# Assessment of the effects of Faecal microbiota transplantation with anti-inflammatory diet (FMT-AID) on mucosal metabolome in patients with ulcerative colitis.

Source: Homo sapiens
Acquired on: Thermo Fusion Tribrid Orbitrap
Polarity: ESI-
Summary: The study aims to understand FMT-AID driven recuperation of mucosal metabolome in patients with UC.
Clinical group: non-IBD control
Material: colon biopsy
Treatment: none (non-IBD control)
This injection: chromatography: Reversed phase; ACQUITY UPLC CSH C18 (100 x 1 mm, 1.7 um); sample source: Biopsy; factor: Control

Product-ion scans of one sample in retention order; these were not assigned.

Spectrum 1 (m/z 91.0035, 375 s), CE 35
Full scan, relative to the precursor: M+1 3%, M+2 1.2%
peaks = [(56.178,84),(61.693,76),(61.761,82),(63.892,78),(67.310,79),(67.421,78),(72.631,92),(75.517,85),(78.680,100),(78.984,81),(86.956,87)]

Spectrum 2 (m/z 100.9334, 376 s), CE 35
peaks = [(57.034,100),(83.930,56),(100.933,96)]

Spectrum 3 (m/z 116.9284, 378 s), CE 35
peaks = [(73.029,8),(99.925,100),(116.928,87)]

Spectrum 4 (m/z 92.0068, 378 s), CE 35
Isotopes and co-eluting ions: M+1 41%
peaks = [(50.241,75),(52.599,76),(58.761,100),(60.183,84),(62.598,83),(71.933,74),(88.524,75)]

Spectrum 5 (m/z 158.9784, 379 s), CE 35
peaks = [(86.993,15),(102.988,100),(114.934,15),(121.029,26),(130.983,69)]

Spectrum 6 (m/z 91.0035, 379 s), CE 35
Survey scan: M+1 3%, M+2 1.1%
peaks = [(57.840,79),(58.000,78),(61.660,91),(63.229,91),(74.205,92),(85.637,100)]

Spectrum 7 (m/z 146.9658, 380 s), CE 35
peaks = [(61.988,100)]

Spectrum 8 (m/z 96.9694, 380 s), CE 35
peaks = [(65.986,2),(71.093,2),(78.959,88),(79.957,100)]

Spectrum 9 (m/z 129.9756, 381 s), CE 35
peaks = [(61.988,100),(88.040,7)]

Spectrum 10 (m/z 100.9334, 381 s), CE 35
peaks = [(50.857,35),(51.820,40),(57.034,45),(79.976,47),(100.933,100)]

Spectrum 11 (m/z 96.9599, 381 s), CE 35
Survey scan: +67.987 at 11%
peaks = [(78.959,39),(79.957,45),(92.763,1),(96.960,100)]

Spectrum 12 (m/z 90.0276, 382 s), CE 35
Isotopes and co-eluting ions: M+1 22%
peaks = [(50.943,25),(80.971,29),(90.028,100)]

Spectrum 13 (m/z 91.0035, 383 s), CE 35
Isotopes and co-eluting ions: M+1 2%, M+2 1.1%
peaks = [(51.748,100),(56.620,79),(57.340,82),(60.746,74),(64.410,82),(79.696,81),(81.255,87)]

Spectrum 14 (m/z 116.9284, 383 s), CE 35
peaks = [(73.029,7),(99.925,100),(116.928,76)]

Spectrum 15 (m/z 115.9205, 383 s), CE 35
peaks = [(63.037,6),(74.025,10),(83.931,10),(97.931,8),(99.925,100),(108.113,7),(115.920,62)]

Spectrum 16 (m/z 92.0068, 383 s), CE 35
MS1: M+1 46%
peaks = [(50.264,76),(50.673,100),(56.086,75),(56.956,94),(57.878,79),(59.399,83),(70.718,91),(79.524,75),(80.653,85)]

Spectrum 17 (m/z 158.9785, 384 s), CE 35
peaks = [(79.099,12),(93.919,12),(102.130,12),(102.988,100),(114.934,27),(130.983,68),(131.156,12),(149.963,14),(149.971,19),(149.979,18),(149.988,30),(149.997,19),(150.005,16),(150.085,12)]

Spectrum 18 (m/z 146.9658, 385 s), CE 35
peaks = [(61.988,100)]

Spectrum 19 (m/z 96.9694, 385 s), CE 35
peaks = [(67.999,2),(78.959,85),(79.957,100),(86.067,2)]

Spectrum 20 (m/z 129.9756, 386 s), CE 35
peaks = [(61.988,100),(88.040,10),(100.933,2)]

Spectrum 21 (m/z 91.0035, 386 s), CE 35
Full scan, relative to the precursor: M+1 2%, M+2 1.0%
peaks = [(52.216,83),(56.163,93),(76.621,98),(89.362,100)]

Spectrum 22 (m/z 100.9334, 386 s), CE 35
peaks = [(57.034,72),(63.134,72),(63.815,60),(70.175,66),(90.748,65),(100.933,100)]

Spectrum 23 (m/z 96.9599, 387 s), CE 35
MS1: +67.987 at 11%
peaks = [(78.959,45),(79.957,48),(96.960,100)]

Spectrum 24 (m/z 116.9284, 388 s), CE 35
peaks = [(71.050,2),(73.029,8),(99.925,100),(116.928,89)]

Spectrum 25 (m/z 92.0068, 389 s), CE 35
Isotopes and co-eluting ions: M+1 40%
peaks = [(50.326,88),(52.343,80),(54.652,79),(57.624,88),(59.473,84),(62.044,83),(64.634,96),(66.263,100),(72.901,86)]

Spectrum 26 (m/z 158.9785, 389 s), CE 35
peaks = [(53.058,12),(73.003,13),(102.988,100),(114.934,26),(123.988,13),(130.983,78)]

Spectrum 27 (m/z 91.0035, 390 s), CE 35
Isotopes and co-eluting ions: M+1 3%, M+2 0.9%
peaks = [(60.644,100),(66.830,89),(73.320,98),(79.286,88)]

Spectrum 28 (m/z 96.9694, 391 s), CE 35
peaks = [(78.959,81),(79.957,100)]

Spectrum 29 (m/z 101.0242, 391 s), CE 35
peaks = [(51.200,100),(83.931,85)]

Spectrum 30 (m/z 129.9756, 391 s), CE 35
peaks = [(61.988,100),(88.040,4)]

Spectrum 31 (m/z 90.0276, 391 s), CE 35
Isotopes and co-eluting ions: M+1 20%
peaks = [(50.313,28),(52.340,30),(78.931,30),(84.479,28),(90.028,100)]

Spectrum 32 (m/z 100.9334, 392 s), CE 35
peaks = [(60.037,62),(63.077,89),(83.931,92),(100.933,100)]

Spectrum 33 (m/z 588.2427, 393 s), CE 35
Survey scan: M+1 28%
peaks = [(78.959,60),(136.051,50),(150.042,100),(154.062,70),(164.071,43),(172.073,83),(392.419,40),(392.740,39),(418.445,42),(490.193,50),(588.241,66)]

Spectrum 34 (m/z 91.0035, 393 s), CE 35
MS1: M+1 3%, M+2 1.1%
peaks = [(70.018,72),(73.879,75),(85.120,100),(88.076,78)]

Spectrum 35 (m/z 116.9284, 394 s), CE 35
peaks = [(71.050,2),(73.029,6),(99.925,100),(116.928,82)]

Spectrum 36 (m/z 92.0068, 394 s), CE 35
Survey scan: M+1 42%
peaks = [(58.368,85),(62.170,96),(76.507,85),(76.590,100),(78.415,94),(84.209,90)]

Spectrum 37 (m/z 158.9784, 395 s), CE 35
peaks = [(55.071,11),(74.022,11),(102.989,100),(114.934,31),(130.983,72)]

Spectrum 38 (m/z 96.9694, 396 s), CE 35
peaks = [(69.663,2),(78.959,90),(79.957,100)]

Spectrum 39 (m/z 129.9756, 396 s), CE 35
peaks = [(61.988,100),(88.040,7),(100.934,2)]

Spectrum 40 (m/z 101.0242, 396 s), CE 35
peaks = [(53.386,76),(56.810,85),(57.034,100),(84.190,76),(84.654,77),(86.039,79)]

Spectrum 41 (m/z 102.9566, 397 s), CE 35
peaks = [(57.034,57),(59.014,100),(59.953,44),(70.895,51),(75.009,55),(100.050,48)]

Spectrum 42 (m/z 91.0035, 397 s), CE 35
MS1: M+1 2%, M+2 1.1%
peaks = [(53.928,96),(63.910,100),(69.689,92),(74.835,99)]

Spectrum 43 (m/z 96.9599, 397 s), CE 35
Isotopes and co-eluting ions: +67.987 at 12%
peaks = [(58.551,1),(67.653,1),(67.867,1),(78.959,46),(79.957,48),(89.795,1),(96.960,100)]

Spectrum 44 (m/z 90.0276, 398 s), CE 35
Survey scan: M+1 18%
peaks = [(59.961,26),(71.993,28),(90.028,100)]

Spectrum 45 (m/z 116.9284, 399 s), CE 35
peaks = [(73.029,6),(99.925,100),(116.928,87)]

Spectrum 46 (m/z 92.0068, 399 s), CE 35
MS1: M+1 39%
peaks = [(77.695,100),(79.442,85),(85.594,83)]

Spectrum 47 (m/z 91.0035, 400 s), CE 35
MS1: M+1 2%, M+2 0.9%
peaks = [(51.864,77),(61.155,100),(61.163,81),(62.048,83),(66.861,90)]

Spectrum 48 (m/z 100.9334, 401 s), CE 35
peaks = [(57.034,65),(76.353,38),(76.931,35),(80.702,33),(100.933,100)]

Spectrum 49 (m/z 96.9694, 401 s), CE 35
peaks = [(78.959,84),(79.957,100)]

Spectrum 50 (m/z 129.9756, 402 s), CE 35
peaks = [(61.988,100),(88.040,5),(100.934,3)]

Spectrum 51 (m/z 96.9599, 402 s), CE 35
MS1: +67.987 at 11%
peaks = [(78.959,43),(79.957,47),(91.093,1),(96.960,100)]

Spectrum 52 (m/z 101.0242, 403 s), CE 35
peaks = [(57.034,83),(61.944,57),(67.078,65),(83.931,100),(101.024,75)]

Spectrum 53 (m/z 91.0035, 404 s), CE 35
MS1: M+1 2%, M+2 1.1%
peaks = [(51.821,86),(56.257,94),(61.909,86),(62.602,100),(64.101,94),(67.151,92),(77.364,88),(81.680,92)]

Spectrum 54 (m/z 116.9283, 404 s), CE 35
peaks = [(73.029,7),(99.925,100),(116.928,77)]

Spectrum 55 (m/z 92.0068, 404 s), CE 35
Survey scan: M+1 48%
peaks = [(57.308,76),(63.803,83),(64.982,100),(71.994,99),(74.799,87),(76.209,76),(77.176,88),(87.284,79)]

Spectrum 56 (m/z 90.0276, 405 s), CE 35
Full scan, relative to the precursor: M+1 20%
peaks = [(67.989,23),(81.963,21),(86.116,24),(90.027,100)]

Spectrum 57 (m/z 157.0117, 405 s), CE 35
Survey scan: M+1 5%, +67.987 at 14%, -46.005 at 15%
peaks = [(63.081,7),(89.024,100),(100.903,6),(121.036,7),(149.963,8),(149.970,12),(149.978,13),(149.986,18),(149.994,13)]

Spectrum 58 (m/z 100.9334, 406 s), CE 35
peaks = [(57.514,33),(59.172,34),(62.664,35),(70.281,41),(83.931,44),(100.933,100)]

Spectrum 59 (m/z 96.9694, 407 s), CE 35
peaks = [(78.959,79),(79.957,100),(86.056,2)]

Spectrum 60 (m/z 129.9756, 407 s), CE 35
peaks = [(61.988,100),(88.040,5),(100.933,3)]

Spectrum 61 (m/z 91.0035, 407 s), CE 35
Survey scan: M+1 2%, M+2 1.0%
peaks = [(52.174,96),(56.907,87),(58.165,85),(63.944,85),(84.345,100),(88.326,84)]

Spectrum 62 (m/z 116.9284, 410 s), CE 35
peaks = [(73.029,6),(99.925,100),(100.926,2),(116.928,79)]

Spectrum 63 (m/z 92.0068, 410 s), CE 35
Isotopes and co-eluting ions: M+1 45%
peaks = [(52.219,80),(59.785,88),(62.987,87),(67.642,100),(72.105,98),(74.476,87),(76.504,85),(77.507,91)]

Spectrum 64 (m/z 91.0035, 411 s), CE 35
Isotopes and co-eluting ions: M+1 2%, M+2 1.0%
peaks = [(56.936,85),(69.467,100),(69.736,85)]

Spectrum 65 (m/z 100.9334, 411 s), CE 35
peaks = [(52.010,40),(83.063,47),(83.931,61),(94.968,45),(100.934,100)]

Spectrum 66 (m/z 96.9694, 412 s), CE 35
peaks = [(70.938,2),(78.959,91),(79.957,100)]

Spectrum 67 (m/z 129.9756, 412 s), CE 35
peaks = [(61.988,100),(88.040,7),(100.933,3)]

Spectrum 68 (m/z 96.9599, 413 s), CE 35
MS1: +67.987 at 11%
peaks = [(50.034,1),(60.989,1),(72.915,1),(78.959,41),(79.957,46),(89.908,1),(96.960,100)]

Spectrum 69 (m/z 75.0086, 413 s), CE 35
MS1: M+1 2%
peaks = [(71.432,8),(72.009,8),(72.993,9),(75.008,100)]

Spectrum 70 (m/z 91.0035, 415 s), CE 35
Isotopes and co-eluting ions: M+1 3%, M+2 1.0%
peaks = [(51.058,96),(52.206,87),(54.939,90),(58.594,100),(76.129,88)]

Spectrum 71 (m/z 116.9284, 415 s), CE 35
peaks = [(73.029,6),(99.926,100),(116.928,80)]

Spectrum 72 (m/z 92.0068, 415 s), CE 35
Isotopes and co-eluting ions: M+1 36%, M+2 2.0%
peaks = [(62.849,100),(63.126,87),(65.097,95),(89.357,92)]

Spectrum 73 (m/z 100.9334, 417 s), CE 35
peaks = [(53.466,37),(69.241,42),(78.543,35),(82.654,32),(83.931,54),(87.792,32),(100.933,100)]

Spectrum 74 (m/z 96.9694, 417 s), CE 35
peaks = [(50.990,3),(78.959,98),(79.957,100)]

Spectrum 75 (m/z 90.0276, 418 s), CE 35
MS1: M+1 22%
peaks = [(67.978,27),(71.014,32),(90.028,100)]

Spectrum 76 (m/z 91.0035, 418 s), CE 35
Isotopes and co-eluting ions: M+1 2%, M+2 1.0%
peaks = [(51.398,70),(51.774,100),(61.147,79),(63.083,73),(64.402,90)]

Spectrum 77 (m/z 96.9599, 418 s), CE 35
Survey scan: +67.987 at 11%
peaks = [(51.999,1),(64.896,1),(78.959,40),(79.044,1),(79.957,53),(96.960,100)]

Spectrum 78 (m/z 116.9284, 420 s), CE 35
peaks = [(73.029,6),(99.925,100),(100.926,2),(116.928,77)]

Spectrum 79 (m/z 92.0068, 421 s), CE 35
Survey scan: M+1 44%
peaks = [(50.767,88),(52.180,88),(54.835,94),(63.506,100),(79.130,90),(81.332,85)]

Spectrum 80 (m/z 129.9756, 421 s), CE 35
peaks = [(61.988,100),(88.040,6),(100.933,4)]

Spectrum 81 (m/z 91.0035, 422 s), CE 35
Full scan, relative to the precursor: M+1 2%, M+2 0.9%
peaks = [(52.634,87),(54.901,100),(57.247,80),(57.565,91),(60.973,80),(74.153,86)]

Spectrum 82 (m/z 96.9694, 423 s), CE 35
peaks = [(58.016,2),(78.959,100),(79.957,100)]

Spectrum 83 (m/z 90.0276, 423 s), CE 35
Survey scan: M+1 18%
peaks = [(64.895,25),(68.066,27),(72.049,27),(87.955,27),(90.028,100)]

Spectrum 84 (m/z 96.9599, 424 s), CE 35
peaks = [(62.011,1),(78.959,44),(79.957,45),(96.960,100)]

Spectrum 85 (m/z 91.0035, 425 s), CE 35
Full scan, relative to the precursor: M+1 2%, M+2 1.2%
peaks = [(50.802,80),(69.555,100),(89.352,90)]

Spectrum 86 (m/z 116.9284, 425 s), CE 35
peaks = [(73.029,6),(99.926,100),(116.928,82)]

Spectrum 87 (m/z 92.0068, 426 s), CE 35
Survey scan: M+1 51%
peaks = [(64.627,84),(66.352,100)]

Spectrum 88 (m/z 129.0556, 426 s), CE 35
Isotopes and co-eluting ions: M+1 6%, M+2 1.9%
peaks = [(50.899,6),(61.988,27),(64.930,6),(74.081,6),(81.936,8),(85.029,7),(98.939,100)]

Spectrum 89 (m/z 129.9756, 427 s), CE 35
peaks = [(61.988,100),(88.040,6),(100.933,5)]

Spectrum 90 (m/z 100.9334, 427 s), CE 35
peaks = [(52.030,31),(57.034,39),(61.025,38),(83.931,38),(100.933,100)]

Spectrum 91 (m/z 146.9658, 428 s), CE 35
peaks = [(61.988,100)]
